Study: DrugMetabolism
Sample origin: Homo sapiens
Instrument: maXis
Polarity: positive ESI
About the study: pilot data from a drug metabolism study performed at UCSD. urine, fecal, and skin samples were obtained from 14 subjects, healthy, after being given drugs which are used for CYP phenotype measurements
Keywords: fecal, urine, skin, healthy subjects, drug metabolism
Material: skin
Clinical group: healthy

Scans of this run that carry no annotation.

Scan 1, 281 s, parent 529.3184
strong (>30%): 529.317
medium (5-30%): 89.055 133.083 177.111 227.200 228.202 526.312 526.808
weak (<5%): 85.095 87.039 102.063 121.061 146.092 155.096 165.090 221.138 451.360 509.367 526.389 526.638 527.315 527.395

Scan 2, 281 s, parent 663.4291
strong (>30%): 661.395 661.897 663.430
weak (<5%): 89.055 133.083 177.109 247.207 291.236 365.137 659.923 660.404

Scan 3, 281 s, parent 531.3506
strong (>30%): 531.351
medium (5-30%): 529.318 529.819
weak (<5%): 89.055 133.082 177.110 221.138 451.366

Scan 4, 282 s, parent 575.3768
strong (>30%): 573.344 573.845 575.377
medium (5-30%): 133.082 573.398
weak (<5%): 85.096 87.039 89.058 124.079 155.099 165.088 177.110 221.133 291.236

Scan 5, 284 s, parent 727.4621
strong (>30%): 727.460
weak (<5%): 89.058 133.083 166.085 177.111 255.230 340.725 641.359 649.441 723.474 723.515 724.382 724.453 725.400 725.443

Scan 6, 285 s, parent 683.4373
strong (>30%): 683.433
medium (5-30%): 605.425
weak (<5%): 87.038 89.052 133.083 177.110 210.114 221.135 255.237 338.108 341.267 365.134 366.145 384.242 600.460 606.432 679.440 680.454 680.922 681.406 681.487 681.926

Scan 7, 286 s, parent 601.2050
strong (>30%): 601.206
medium (5-30%): 381.096 479.168
weak (<5%): 89.053 133.082 155.100 177.112 199.122 221.137 233.074 234.085 283.173 305.250 319.217 365.130 382.101 383.110 480.176 539.409 583.449 598.396 599.353

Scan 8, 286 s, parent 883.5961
strong (>30%): 883.595
weak (<5%): 133.080 187.085 879.641 880.510 880.640 881.542

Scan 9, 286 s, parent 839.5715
strong (>30%): 839.570
weak (<5%): 133.082 835.616 836.475 836.521 836.619 836.998 837.524

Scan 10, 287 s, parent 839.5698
strong (>30%): 839.569
weak (<5%): 177.110 835.492 835.618 836.620 837.513

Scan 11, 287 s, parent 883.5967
strong (>30%): 883.596
weak (<5%): 879.646 880.646 881.548

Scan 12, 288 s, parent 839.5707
strong (>30%): 839.569
weak (<5%): 835.616 836.620 837.633

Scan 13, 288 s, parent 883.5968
strong (>30%): 883.596
weak (<5%): 133.081 879.635 880.646

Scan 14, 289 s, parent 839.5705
strong (>30%): 839.570
weak (<5%): 835.616 836.615 837.509 837.544

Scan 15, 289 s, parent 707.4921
strong (>30%): 707.492
weak (<5%): 704.546

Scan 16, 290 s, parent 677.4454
strong (>30%): 677.445
weak (<5%): 337.102 675.445

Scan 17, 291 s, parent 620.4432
strong (>30%): 620.444
weak (<5%): 540.007

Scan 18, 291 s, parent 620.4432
strong (>30%): 620.443
weak (<5%): 540.005

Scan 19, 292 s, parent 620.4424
strong (>30%): 620.442
weak (<5%): 540.004

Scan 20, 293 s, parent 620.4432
strong (>30%): 620.443
weak (<5%): 540.005

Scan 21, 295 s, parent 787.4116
strong (>30%): 787.412
medium (5-30%): 445.234
weak (<5%): 133.082 147.045 171.136 177.112 446.238 585.327 783.464 784.460

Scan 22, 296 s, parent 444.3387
strong (>30%): 444.339
medium (5-30%): 315.097 333.108 389.170
weak (<5%): 179.066 259.034 343.164 345.179 371.161 390.174

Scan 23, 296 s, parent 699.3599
strong (>30%): 699.360
weak (<5%): 696.407

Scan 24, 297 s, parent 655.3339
strong (>30%): 655.334

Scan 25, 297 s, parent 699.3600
strong (>30%): 699.360
weak (<5%): 133.082 171.135 177.107 281.249

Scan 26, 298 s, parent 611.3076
strong (>30%): 611.308
weak (<5%): 608.352

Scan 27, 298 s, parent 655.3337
strong (>30%): 655.333
weak (<5%): 133.083 147.045 171.135 177.108 652.383

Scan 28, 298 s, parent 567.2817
strong (>30%): 567.281

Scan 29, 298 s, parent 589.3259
strong (>30%): 147.044 191.071 409.225
medium (5-30%): 89.056 117.069 133.082 145.065 148.046 149.043 161.096 165.055 189.092 192.072 233.120 235.100 239.095 279.126 281.247 367.178 410.229
weak (<5%): 277.147 411.227

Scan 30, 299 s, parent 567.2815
strong (>30%): 567.281

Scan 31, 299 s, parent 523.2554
strong (>30%): 523.255

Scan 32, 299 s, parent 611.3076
strong (>30%): 611.307
weak (<5%): 89.055 133.082 171.131 177.110 608.366

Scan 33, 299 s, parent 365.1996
strong (>30%): 322.310
medium (5-30%): 77.000 145.065 147.044 189.093 277.147 323.315 324.326
weak (<5%): 95.013 191.073 363.255

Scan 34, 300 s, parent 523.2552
strong (>30%): 523.255

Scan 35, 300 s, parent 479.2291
strong (>30%): 479.229
weak (<5%): 133.083 227.200 465.381

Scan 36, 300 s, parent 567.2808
strong (>30%): 567.281
weak (<5%): 85.095 89.054 133.082 171.135 177.110 281.245 371.227 384.339 487.363 488.369 489.372 564.014 564.346 565.013 565.321

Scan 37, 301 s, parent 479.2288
strong (>30%): 479.229
weak (<5%): 89.054 133.082 177.112 283.176 465.392 477.323

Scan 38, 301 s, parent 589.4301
strong (>30%): 589.429
medium (5-30%): 587.377
weak (<5%): 133.085 147.045 191.071 281.244 409.347 410.351

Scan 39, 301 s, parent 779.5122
strong (>30%): 779.512
weak (<5%): 89.055 133.083 177.111 255.228 775.490 775.978 776.476 776.974 777.495 777.528

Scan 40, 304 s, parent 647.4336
strong (>30%): 647.435
weak (<5%): 133.082 255.232 309.277 337.104 644.407 645.423

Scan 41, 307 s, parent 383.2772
strong (>30%): 383.277
medium (5-30%): 324.326
weak (<5%): 325.327 336.323 338.339 381.380

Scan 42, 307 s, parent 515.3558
strong (>30%): 515.356
medium (5-30%): 513.351
weak (<5%): 107.042 145.099 171.099 235.089 239.090 245.224 255.054 269.254 278.210 311.185 312.183 396.342 405.364 408.260 445.768 446.366 455.303 456.320 512.344 513.274

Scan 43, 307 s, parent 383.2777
strong (>30%): 324.326 383.277
weak (<5%): 107.066 325.329 336.320 381.383

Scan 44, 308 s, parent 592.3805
strong (>30%): 589.429 592.380
medium (5-30%): 589.902 590.433
weak (<5%): 89.054 133.083 155.098 166.094 177.105 232.131 254.136 283.260 307.274 377.208 441.265 483.279 483.766 581.399 581.457 582.398 589.297 590.868

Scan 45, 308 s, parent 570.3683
strong (>30%): 570.368
weak (<5%): 85.099 89.055 127.142 133.081 144.075 155.097 166.092 177.113 207.114 227.199 232.125 287.183 461.263 559.374 559.877 567.275 567.303 567.882 568.329 568.389 568.429

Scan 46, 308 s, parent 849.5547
strong (>30%): 849.553
weak (<5%): 89.055 133.084 171.143 253.082 283.267 451.272 507.302 553.353 660.843 723.099 793.529 828.568 829.586 845.476 845.531 846.533 846.621 847.446 847.501 847.549 847.660

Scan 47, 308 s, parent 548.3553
strong (>30%): 545.403 548.354
medium (5-30%): 546.404
weak (<5%): 87.041 89.055 125.126 133.060 133.083 155.100 166.088 177.109 199.123 221.137 276.154 295.226 329.310 349.179 417.225 533.110 537.362 537.872 545.871

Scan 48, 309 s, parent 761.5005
strong (>30%): 761.501
weak (<5%): 89.054 117.087 310.283 445.233 451.263 463.254 494.289 720.445 741.524 757.493 758.451 758.480 758.584 759.471 759.530 759.968

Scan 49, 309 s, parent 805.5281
strong (>30%): 805.526
weak (<5%): 133.086 184.075 200.169 221.139 227.205 239.151 262.163 269.256 309.192 310.280 337.102 510.777 604.370 615.423 631.640 785.542 801.511 801.563 802.499 803.497 804.026

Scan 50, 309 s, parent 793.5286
strong (>30%): 793.528
weak (<5%): 89.053 177.110 537.285 789.497 790.497 790.563 791.507

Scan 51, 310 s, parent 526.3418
strong (>30%): 526.340
medium (5-30%): 89.054 133.082
weak (<5%): 155.102 163.073 166.088 171.111 175.108 177.111 188.104 245.157 267.161 285.277 431.288 515.345 515.856 523.251 523.295 523.391 524.308 524.329 524.362

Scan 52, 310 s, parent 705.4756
strong (>30%): 705.475
weak (<5%): 365.135 449.233 703.448

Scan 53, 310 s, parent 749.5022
strong (>30%): 749.501
weak (<5%): 283.263 284.266 745.471 746.475 746.554 747.415 747.466 747.523

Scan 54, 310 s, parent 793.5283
strong (>30%): 793.527
weak (<5%): 283.263 284.264 284.327 477.226 789.493 789.577 789.986 790.495 790.573 791.497

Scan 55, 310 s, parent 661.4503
strong (>30%): 661.450
weak (<5%): 405.209 659.418

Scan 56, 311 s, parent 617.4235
strong (>30%): 617.423
weak (<5%): 133.082 455.992 475.997 540.010 558.014 615.394

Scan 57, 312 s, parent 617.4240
strong (>30%): 617.424
weak (<5%): 337.107 477.994 540.004 558.018 615.391

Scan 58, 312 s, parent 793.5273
strong (>30%): 793.528
weak (<5%): 133.082 283.264 537.287 789.552 790.519 791.504 791.836

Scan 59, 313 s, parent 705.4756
strong (>30%): 705.476

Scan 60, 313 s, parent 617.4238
strong (>30%): 617.424
weak (<5%): 540.008 615.428
